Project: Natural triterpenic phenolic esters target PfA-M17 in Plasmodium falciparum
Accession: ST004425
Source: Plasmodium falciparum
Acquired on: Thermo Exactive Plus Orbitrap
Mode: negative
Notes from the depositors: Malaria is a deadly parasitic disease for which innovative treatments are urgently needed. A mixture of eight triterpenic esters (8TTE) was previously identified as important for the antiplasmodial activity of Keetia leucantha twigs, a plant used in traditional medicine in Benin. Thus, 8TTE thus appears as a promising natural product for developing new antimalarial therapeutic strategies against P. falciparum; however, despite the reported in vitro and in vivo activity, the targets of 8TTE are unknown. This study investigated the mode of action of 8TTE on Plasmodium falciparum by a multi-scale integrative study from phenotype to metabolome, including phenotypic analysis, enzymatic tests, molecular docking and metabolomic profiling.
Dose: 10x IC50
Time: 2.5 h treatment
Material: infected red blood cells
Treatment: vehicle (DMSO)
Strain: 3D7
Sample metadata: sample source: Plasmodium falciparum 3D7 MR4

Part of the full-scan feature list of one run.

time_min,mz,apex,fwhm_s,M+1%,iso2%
20.50,481.400,1.4e6,9,31,-
20.50,467.312,1.1e6,8,31,-
20.50,269.212,9.6e5,5,-,-
20.50,378.228,9.0e5,6,-,-
20.50,428.265,6.0e5,9,-,-
20.50,427.236,5.6e5,5,-,-
20.50,463.300,4.5e5,5,-,-
20.50,475.317,4.5e5,12,-,-
20.50,414.297,2.0e6,7,19,-
20.50,401.257,1.0e6,6,-,-
20.50,371.327,9.3e5,5,21,-
20.50,320.199,5.2e5,5,-,-
20.50,363.242,4.3e5,5,-,-
20.51,365.280,3.4e6,6,22,-
20.51,254.249,8.5e5,5,-,-
20.51,447.307,6.7e5,7,-,-
20.51,447.323,4.8e5,7,-,-
20.51,436.270,4.8e5,10,-,-
20.51,477.369,4.4e5,10,-,-
20.52,479.312,8.2e5,50,28,-
20.52,403.273,6.7e5,14,-,-
20.52,439.273,4.4e5,6,-,-
20.53,281.223,7.3e5,7,-,-
20.53,346.238,5.9e5,6,-,-
20.53,464.320,4.5e5,7,-,-
20.54,305.175,1.7e6,5,17,-
20.54,535.375,6.4e5,6,29,-
20.54,334.286,5.3e5,8,-,-
20.55,355.296,1.6e6,12,22,-
20.55,415.353,6.0e5,9,-,-
20.56,300.218,1.3e6,6,18,-
20.56,413.338,1.2e6,13,24,59
20.56,389.281,8.6e5,9,-,-
20.57,414.333,2.8e6,6,24,-
20.57,354.312,1.4e6,5,20,-
20.57,390.289,1.2e6,6,-,-
20.57,347.263,8.0e5,10,-,-
20.57,477.333,7.9e5,14,26,-
20.57,634.151,5.3e5,10,36,-
20.58,302.233,1.8e6,5,18,-
20.58,676.161,1.4e6,10,41,-
20.58,416.265,1.3e6,8,24,-
20.58,454.328,8.3e5,7,-,-
20.58,366.264,8.2e5,14,18,-
20.58,473.278,5.5e5,6,-,-
20.58,407.268,4.7e5,9,-,-
20.59,333.239,4.9e5,5,-,-
20.60,455.421,1.6e6,11,32,-
20.60,491.348,6.0e5,14,30,-
20.61,309.174,1.6e6,4,15,-
20.61,471.379,1.4e6,8,27,-
20.61,461.323,4.9e5,5,-,-
20.62,370.259,2.5e6,6,24,-
20.62,307.239,1.1e6,6,18,-
20.62,331.239,6.2e5,5,-,-
20.62,454.336,5.9e5,20,-,-
20.63,383.291,2.4e6,15,22,-
20.63,476.385,1.1e6,6,28,-
20.63,403.236,8.6e5,7,22,32
20.63,511.374,5.9e5,17,-,-
20.63,440.312,5.9e5,5,-,-
20.63,443.312,5.8e5,53,26,-
20.64,385.343,3.3e6,5,24,-
20.64,389.257,2.2e6,5,19,32
20.64,449.302,1.8e6,5,-,-
20.64,252.160,1.3e6,6,14,-
20.64,447.359,7.8e5,6,23,-
20.64,333.254,4.8e5,17,-,-
20.64,485.278,4.8e5,5,-,-
20.65,321.254,7.5e5,5,-,-
20.65,523.374,4.3e6,7,30,6
20.65,279.163,5.9e5,4,-,-
20.66,415.317,3.5e6,8,23,-
20.66,348.254,2.6e6,7,23,-
20.66,256.191,1.0e6,6,-,-
20.66,271.227,6.9e5,7,-,-
20.67,430.280,4.4e6,8,25,5
20.67,325.286,2.7e6,5,20,-
20.67,361.262,2.3e6,5,19,33
20.67,262.181,1.6e6,5,18,-
20.67,452.385,1.4e6,6,30,-
20.67,445.307,1.0e6,11,31,-
20.67,388.225,8.3e5,5,25,32
20.67,440.301,6.9e5,6,24,-
20.68,386.291,3.9e6,6,23,-
20.68,406.236,6.0e5,6,-,-
20.70,363.265,7.2e5,12,22,-
20.71,352.249,1.9e6,10,24,-
20.71,322.238,1.0e6,20,19,-
20.72,269.223,3.4e6,7,17,-
20.72,638.403,9.8e5,14,34,-
20.72,740.471,8.8e5,14,46,-
20.72,379.296,8.8e5,12,21,-
20.72,473.322,4.8e5,8,-,-
20.73,439.317,3.1e6,12,25,-
20.73,481.400,2.3e6,6,28,-
20.73,357.239,2.0e6,5,18,-
20.74,379.260,1.2e6,6,25,-
20.75,399.322,4.0e6,15,24,-
20.75,264.196,1.5e6,8,17,-
20.75,459.299,1.1e6,14,24,24
20.75,439.281,9.4e5,6,24,-
20.75,353.200,9.3e5,5,16,-
20.75,421.379,6.2e5,16,37,-
20.75,439.353,5.1e5,7,-,-
20.75,389.290,4.4e5,8,-,-
20.76,466.364,9.9e5,5,28,-
20.76,451.354,6.5e5,10,31,-
20.78,390.265,1.9e6,5,23,-
20.80,449.302,2.7e6,6,31,-
20.80,485.278,8.5e5,5,27,31
20.81,447.307,1.4e6,9,-,-
20.81,403.296,1.4e6,10,26,-
20.81,373.306,6.2e5,6,-,-
20.81,293.187,6.2e5,5,-,-
20.81,417.322,5.3e5,14,-,-
20.81,373.262,9.7e5,7,18,33
20.81,380.280,7.9e5,13,25,-
20.81,498.427,5.2e5,12,-,-
20.81,388.249,4.4e5,5,-,-
20.82,413.374,7.8e5,10,-,-
20.82,397.226,5.3e5,5,-,-
20.83,397.307,3.3e6,12,24,-
20.83,258.207,1.6e6,5,15,-
20.83,455.349,1.3e6,14,28,-
20.83,414.286,8.9e5,12,24,-
20.84,407.268,1.4e6,6,16,30
20.84,476.319,9.9e5,4,-,-
20.84,596.573,6.2e5,6,32,-
20.84,457.283,6.2e5,10,-,-
20.84,793.605,4.9e5,4,44,-
20.85,359.255,4.5e6,6,18,-
20.85,433.308,3.9e6,8,21,-
20.85,481.328,2.6e6,6,30,-
20.85,477.315,1.7e6,6,21,-
20.85,743.589,1.3e6,4,49,-
20.85,432.312,9.9e5,5,19,83
20.86,445.307,1.7e6,5,23,-
20.86,740.590,7.3e5,4,46,-
20.87,469.327,1.5e6,15,27,-
20.87,337.286,1.4e6,15,24,-
20.87,456.344,6.2e5,7,25,-
20.88,412.270,3.7e6,5,23,-
20.88,404.268,1.1e6,5,17,29
20.89,469.364,2.5e6,7,24,-
20.89,407.327,2.3e6,8,28,-
20.89,451.317,1.5e6,23,28,-
20.89,653.521,1.1e6,4,36,-
20.89,656.521,7.3e5,5,45,-
20.89,438.333,4.6e5,6,-,-
20.90,453.333,3.0e6,7,26,-
20.90,482.359,7.7e5,11,28,-
20.90,458.315,5.0e5,10,-,-
20.92,346.240,2.9e6,5,17,7
20.92,390.247,2.2e6,6,-,-
20.92,569.453,6.7e5,5,31,-
20.93,389.251,1.1e6,5,17,-
20.93,692.557,1.0e6,4,41,-
20.94,342.264,2.8e6,5,19,-
20.94,429.332,2.7e6,5,23,-
20.94,443.304,2.3e6,7,27,27
20.94,373.270,8.5e5,6,-,-
20.94,431.312,5.8e5,6,-,-
20.94,495.380,4.3e5,15,-,-
20.95,443.385,1.8e6,5,26,-
20.95,324.254,6.5e5,7,-,-
20.95,464.301,5.2e5,6,-,-
20.95,362.270,4.3e5,6,-,-
20.96,430.280,2.9e6,5,25,-
20.96,269.223,1.2e6,5,15,-
20.96,568.469,4.4e5,12,35,-
20.96,332.223,1.4e6,6,20,-
20.96,773.533,8.0e5,47,43,-
20.96,520.267,6.7e5,5,30,-
20.96,363.242,6.0e5,5,-,-
20.97,483.380,1.5e6,5,28,-
20.97,410.254,1.4e6,5,25,-
20.97,435.286,1.2e6,6,25,43
20.97,544.267,1.0e6,5,34,-
20.97,414.314,8.0e5,4,-,-
20.97,378.337,7.8e5,6,28,-
20.97,278.176,5.3e5,6,-,-
20.97,417.288,4.8e5,8,-,-
20.98,376.262,1.1e6,4,23,-
20.98,262.181,5.6e5,7,-,-
20.98,447.335,4.9e5,7,-,-
20.98,305.212,4.4e5,10,-,-
20.99,336.254,1.2e6,6,22,-
21.00,343.260,2.1e6,7,-,-
21.00,369.312,7.0e5,6,-,-
21.00,624.531,5.7e5,4,-,-
21.00,429.369,4.7e5,6,-,-
21.01,499.375,9.1e5,7,25,-
21.01,662.583,7.8e5,5,46,-
21.01,319.215,7.8e5,6,-,-
21.01,512.442,6.1e5,17,33,-
21.01,390.289,4.7e5,5,-,-
21.01,397.343,4.5e5,7,-,-
21.02,334.238,3.0e6,6,24,-
21.02,567.484,2.6e6,4,37,6
